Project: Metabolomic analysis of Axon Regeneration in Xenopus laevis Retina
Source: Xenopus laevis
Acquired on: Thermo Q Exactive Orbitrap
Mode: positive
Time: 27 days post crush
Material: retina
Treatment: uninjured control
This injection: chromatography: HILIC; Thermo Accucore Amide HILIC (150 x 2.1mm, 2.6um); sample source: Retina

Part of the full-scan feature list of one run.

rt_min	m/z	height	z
3.01	91.054	2.0e5	-
3.01	254.284	2.0e5	-
3.01	121.974	2.0e5	-
3.01	242.153	2.0e5	-
3.01	541.261	2.0e5	-
3.01	144.138	2.0e5	-
3.01	421.316	1.9e5	-
3.01	158.154	1.9e5	-
3.01	173.078	1.9e5	-
3.05	878.567	2.4e5	1
3.12	102.092	7.5e5	-
3.12	88.112	2.5e5	-
3.14	806.567	7.1e5	1
3.14	834.598	2.9e5	1
3.19	182.103	1.7e6	1
3.19	130.159	1.2e6	1
3.19	228.232	5.3e5	1
3.19	352.181	4.8e5	1
3.19	124.087	3.6e5	-
3.19	178.159	2.9e5	1
3.19	138.049	2.2e5	-
3.19	190.159	2.0e5	1
3.19	159.027	1.9e5	-
3.20	114.066	8.2e5	-
3.20	113.107	7.6e5	1
3.20	212.143	5.0e5	-
3.20	154.072	4.4e5	-
3.20	178.072	3.7e5	-
3.20	320.288	3.1e5	-
3.22	300.325	1.7e6	1
3.22	360.361	1.5e6	-
3.22	146.117	1.4e6	-
3.22	348.209	1.2e6	1
3.22	878.567	1.1e6	1
3.22	79.990	1.0e6	-
3.22	100.112	1.0e6	-
3.22	88.112	1.0e6	-
3.22	87.092	8.0e5	-
3.22	167.154	7.9e5	-
3.22	282.315	7.2e5	1
3.22	105.111	6.9e5	-
3.22	346.309	6.3e5	1
3.22	263.088	6.2e5	-
3.22	228.268	5.2e5	-
3.22	95.061	4.7e5	-
3.22	326.377	3.9e5	-
3.22	318.278	3.6e5	-
3.22	368.424	3.5e5	1
3.22	414.335	3.4e5	1
3.22	277.113	3.1e5	-
3.22	81.045	3.0e5	-
3.22	261.130	2.9e5	-
3.22	342.336	2.8e5	1
3.22	270.278	2.7e5	-
3.22	312.289	2.7e5	1
3.22	285.327	2.3e5	1
3.22	320.294	2.3e5	-
3.22	597.338	2.1e5	-
3.22	312.362	2.1e5	-
3.22	349.182	2.1e5	-
3.22	371.091	2.0e5	-
3.33	806.568	2.1e6	1
3.33	279.093	1.7e6	1
3.33	113.107	1.2e6	-
3.33	834.599	9.6e5	1
3.33	272.185	7.9e5	1
3.33	804.552	6.3e5	1
3.33	141.138	6.0e5	-
3.33	271.274	4.2e5	1
3.33	195.149	3.8e5	1
3.33	217.104	3.5e5	-
3.33	186.149	3.5e5	-
3.33	198.127	3.3e5	1
3.33	118.086	3.0e5	-
3.33	118.123	2.3e5	-
3.33	273.167	2.3e5	-
3.33	159.027	2.2e5	-
3.33	127.123	2.2e5	-
3.33	284.339	2.1e5	-
3.33	881.587	2.1e5	1
3.33	243.149	2.1e5	-
3.33	208.169	2.0e5	-
3.33	132.102	2.0e5	-
3.33	153.138	2.0e5	-
3.33	184.112	2.0e5	-
3.33	164.143	1.9e5	-
3.36	166.072	1.2e6	-
3.36	167.154	8.2e5	-
3.36	105.111	7.5e5	-
3.36	88.113	7.0e5	-
3.36	95.061	6.9e5	-
3.36	155.154	5.6e5	1
3.36	282.315	5.4e5	1
3.36	81.045	5.2e5	-
3.36	314.305	4.9e5	1
3.36	194.154	4.8e5	1
3.36	79.990	4.8e5	-
3.36	87.100	4.4e5	-
3.36	123.079	4.4e5	-
3.36	780.552	4.2e5	1
3.36	299.305	3.9e5	-
3.36	832.583	3.7e5	1
3.36	285.289	3.5e5	1
3.36	414.336	3.4e5	1
3.36	342.336	2.4e5	-
3.36	312.289	2.1e5	-
3.36	242.284	1.9e5	-
3.38	732.552	1.1e6	1
3.38	760.583	8.6e5	1
3.38	758.568	3.3e5	1
3.38	730.536	1.9e5	1
3.47	734.569	2.0e5	1
3.52	74.097	1.1e6	-
3.55	105.042	5.5e5	-
3.55	102.092	4.7e5	1
3.62	332.330	1.7e6	1
3.62	137.046	1.7e6	1
3.62	248.221	1.5e6	1
3.62	304.299	1.4e6	1
3.62	256.299	1.3e6	1
3.62	279.093	1.1e6	1
3.62	298.310	1.1e6	1
3.62	141.138	9.9e5	1
3.62	300.325	7.2e5	1
3.62	146.117	5.5e5	1
3.62	195.149	5.2e5	1
3.62	166.072	5.1e5	-
3.62	200.166	4.9e5	1
3.62	210.148	4.7e5	1
3.62	182.103	4.6e5	1
3.62	125.107	4.5e5	1
3.62	113.107	4.1e5	1
3.62	360.362	4.0e5	1
3.62	130.159	3.4e5	-
3.62	426.357	3.3e5	1
3.62	139.123	3.2e5	1
3.62	271.274	3.2e5	1
3.62	318.291	3.1e5	1
3.62	348.210	3.1e5	1
3.62	299.305	3.0e5	1
3.62	219.149	2.9e5	-
3.62	314.305	2.9e5	1
3.62	167.154	2.7e5	1
3.62	285.289	2.6e5	1
3.62	337.240	2.5e5	-
3.62	205.079	2.5e5	1
3.62	202.180	2.5e5	1
3.62	233.201	2.4e5	1
3.62	194.154	2.4e5	1
3.62	502.291	2.3e5	1
3.62	155.118	2.3e5	-
3.62	324.150	2.2e5	1
3.62	155.154	2.2e5	-
3.62	313.320	2.2e5	1
3.62	263.088	2.0e5	-
3.64	83.061	2.1e6	-
3.73	285.334	2.0e6	-
3.73	329.315	1.9e6	1
3.73	86.097	1.4e6	1
3.73	332.330	1.3e6	1
3.73	304.299	9.5e5	1
3.73	105.043	5.1e5	1
3.73	146.117	4.8e5	-
3.73	210.148	3.5e5	-
3.73	414.336	3.5e5	1
3.73	102.092	3.5e5	-
3.73	126.128	3.5e5	1
3.73	500.276	2.9e5	1
3.73	111.092	2.6e5	-
3.73	167.154	2.3e5	-
3.75	102.128	7.2e5	-
3.87	86.097	8.3e5	1
3.90	152.056	1.3e6	-
3.90	81.045	5.0e5	-
3.97	113.107	8.0e5	1
3.97	86.097	4.6e5	-
4.01	301.284	1.9e6	1
4.01	542.323	1.4e6	1
4.01	544.338	8.9e5	1
4.01	158.154	8.0e5	1
4.01	103.131	7.9e5	-
4.01	95.061	7.4e5	1
4.01	118.123	7.3e5	-
4.01	285.334	6.8e5	-
4.01	137.046	6.1e5	-
4.01	111.092	5.6e5	1
4.01	520.339	4.9e5	1
4.01	279.093	4.3e5	1
4.01	197.114	3.8e5	-
4.01	570.354	3.3e5	1
4.01	97.076	3.3e5	1
4.01	125.107	2.9e5	1
4.01	153.060	2.5e5	-
4.01	97.040	2.4e5	-
4.01	269.087	2.3e5	-
4.01	82.053	2.2e5	-
4.01	129.102	2.1e5	-
4.04	202.180	6.6e5	-
4.08	102.092	1.1e6	-
4.08	118.123	1.0e6	-
4.09	158.154	5.8e5	-
4.15	137.046	1.1e6	1
4.15	95.061	9.6e5	-
4.15	182.103	2.6e5	-
4.16	494.323	2.2e6	1
4.16	301.284	1.6e6	1
4.16	542.323	9.5e5	-
4.16	246.206	6.5e5	1
4.16	414.336	6.0e5	1
4.16	332.330	5.9e5	1
4.16	329.316	5.9e5	1
4.16	256.299	5.3e5	1
4.16	304.299	4.3e5	1
4.16	197.114	3.8e5	1
4.16	269.087	3.6e5	-
4.16	298.310	3.5e5	1
4.16	146.117	3.1e5	-
4.16	182.129	2.4e5	1
4.16	570.354	2.2e5	-
4.16	139.123	2.1e5	1
4.16	300.326	2.1e5	1
4.16	170.129	2.0e5	-
4.18	111.092	1.6e6	-
4.18	97.076	1.4e6	1
4.18	103.131	1.3e6	1
4.18	101.116	5.5e5	-
4.18	105.111	4.5e5	-
4.18	88.113	3.7e5	-
4.18	99.092	3.0e5	-
4.18	85.077	2.5e5	-
4.22	152.056	1.0e6	-
4.23	210.133	6.8e5	-
4.23	84.058	2.6e5	-
4.30	101.071	2.1e5	-
4.34	84.058	4.9e5	-
4.36	296.209	2.5e5	-
4.41	153.090	2.0e6	1
4.41	111.092	1.2e6	1
4.41	523.357	9.3e5	1
4.41	100.087	7.0e5	1
4.41	544.338	6.6e5	1
4.41	84.058	5.4e5	-
4.41	117.113	5.3e5	-
4.41	141.138	5.0e5	-
4.41	295.128	4.9e5	1
4.41	626.391	3.7e5	-
4.41	520.339	3.6e5	-
4.41	543.326	3.2e5	-
4.41	101.071	3.1e5	-
4.41	806.567	3.0e5	1
4.41	115.087	2.9e5	-
4.41	500.276	2.4e5	1
4.41	732.552	2.3e5	1
4.41	760.583	2.3e5	1
4.41	139.123	2.2e5	-
4.41	182.128	1.9e5	-
4.43	135.091	2.1e6	1
4.43	337.145	1.4e6	1
4.43	125.107	1.0e6	1
4.43	279.092	7.8e5	-
4.43	254.159	6.8e5	1
4.43	168.113	5.7e5	1
4.43	256.299	5.5e5	-
4.43	332.330	4.6e5	1
4.43	131.081	4.0e5	-
4.43	304.299	3.9e5	-
4.43	130.159	3.5e5	-
4.43	298.310	3.4e5	1
4.43	205.079	3.2e5	-
4.43	141.102	3.0e5	-
4.43	168.126	2.9e5	-
4.43	308.242	2.7e5	-
4.43	322.240	2.1e5	-
4.43	130.122	2.0e5	-
4.43	302.287	2.0e5	-
4.44	521.334	3.3e5	-
4.46	129.102	8.1e5	-
4.46	74.061	4.2e5	-
4.46	71.025	3.6e5	-
4.46	91.114	3.4e5	-
4.46	136.050	3.4e5	-
4.46	114.066	3.0e5	-
4.46	96.056	2.6e5	-
4.48	120.056	2.6e5	-
4.50	222.169	6.1e5	1
4.50	95.024	5.0e5	-
4.50	72.081	4.5e5	-
4.50	485.357	2.4e5	-
4.50	124.097	1.9e5	-
4.51	157.097	2.3e5	-
4.53	138.066	1.2e6	1
4.53	250.201	4.5e5	-
4.53	124.082	2.5e5	-
4.55	205.097	8.5e5	1
4.55	196.003	8.3e5	1
4.55	244.092	5.0e5	-
4.55	278.066	3.3e5	2
4.55	181.028	2.9e5	-
4.55	222.054	2.7e5	-
4.55	251.185	2.2e5	1
4.55	225.071	2.1e5	-
4.55	208.144	1.9e5	-
4.57	84.058	5.1e5	-
4.57	195.122	2.7e5	1
4.57	178.107	2.1e5	-
4.58	116.107	4.2e5	-
4.60	208.117	4.2e5	-
4.60	122.081	2.3e5	-
4.62	122.096	2.5e5	-
4.67	75.100	1.3e6	-
4.67	241.049	8.0e5	1
4.67	90.092	6.7e5	1
4.67	100.087	4.8e5	-
4.67	237.030	2.3e5	-
4.67	115.123	2.3e5	-
4.67	352.181	2.3e5	-
4.67	160.096	1.9e5	-
4.69	323.224	1.3e6	1
4.69	106.086	1.0e6	-
4.69	79.990	7.2e5	-
4.69	116.107	6.4e5	1
4.69	212.149	4.2e5	1
4.69	240.180	3.4e5	-
4.69	182.190	3.3e5	-
4.69	284.098	2.9e5	-
4.69	114.128	2.8e5	-
4.69	196.144	2.6e5	-
4.69	302.195	2.4e5	-
4.69	268.211	2.3e5	-
4.69	85.076	2.3e5	-
4.69	300.325	1.9e5	-
4.74	104.105	1.1e6	-
4.76	87.092	2.0e6	-
4.76	102.092	1.2e6	-
4.76	84.058	4.2e5	-
4.79	132.102	1.3e6	-
4.79	105.104	9.8e5	1
4.79	111.092	6.5e5	-
4.79	79.990	6.3e5	-
4.79	134.117	4.9e5	-
4.79	120.102	2.4e5	-
4.79	296.242	1.9e5	-
4.81	243.183	2.4e5	-
4.81	273.166	2.2e5	-
4.86	87.092	1.6e6	1
4.95	75.100	1.6e6	-
4.95	86.097	1.2e6	1
4.95	111.092	1.0e6	-
4.95	102.092	9.0e5	-
4.95	134.117	4.7e5	-
4.95	332.330	4.1e5	1
4.95	196.206	4.0e5	1
4.95	256.299	3.7e5	1
4.95	304.299	3.2e5	1
4.95	278.067	3.0e5	2
4.95	135.092	3.0e5	-
4.95	273.167	2.8e5	-
4.95	301.284	2.7e5	1
4.95	114.111	2.6e5	-
4.95	298.310	2.5e5	-
4.95	217.104	2.3e5	-
4.95	127.123	2.0e5	-
4.95	85.077	1.9e5	-
4.97	132.102	2.3e6	1
4.98	82.053	7.1e5	-
5.00	144.982	8.0e5	1
5.05	284.330	2.1e6	1
5.05	568.338	9.2e5	1
5.05	323.224	6.5e5	1
5.05	232.115	5.9e5	1
5.05	202.180	4.8e5	-
5.05	137.118	4.5e5	-
5.05	166.086	4.3e5	-
5.05	522.354	3.9e5	1
5.05	179.148	3.8e5	-
5.05	111.092	2.8e5	-
5.05	82.053	2.5e5	-
5.05	496.338	2.3e5	-
5.05	273.167	2.0e5	-
5.05	196.206	2.0e5	-
5.05	217.104	2.0e5	-
5.05	332.330	2.0e5	-
5.05	256.299	1.9e5	-
5.05	494.323	1.9e5	1
5.07	79.990	1.5e6	1
5.14	86.097	4.2e5	-
5.14	102.092	3.9e5	-
5.16	121.016	6.2e5	1
5.16	87.092	3.0e5	-
5.21	102.128	2.3e6	-
5.21	203.223	1.8e6	1
5.21	210.133	1.6e6	1
5.21	132.102	1.3e6	1
5.21	232.115	1.3e6	1
5.21	118.123	1.2e6	1
5.21	144.982	1.1e6	1
5.21	166.107	1.1e6	1
5.21	75.100	1.0e6	-
5.21	132.003	8.6e5	1
5.21	568.339	8.6e5	1
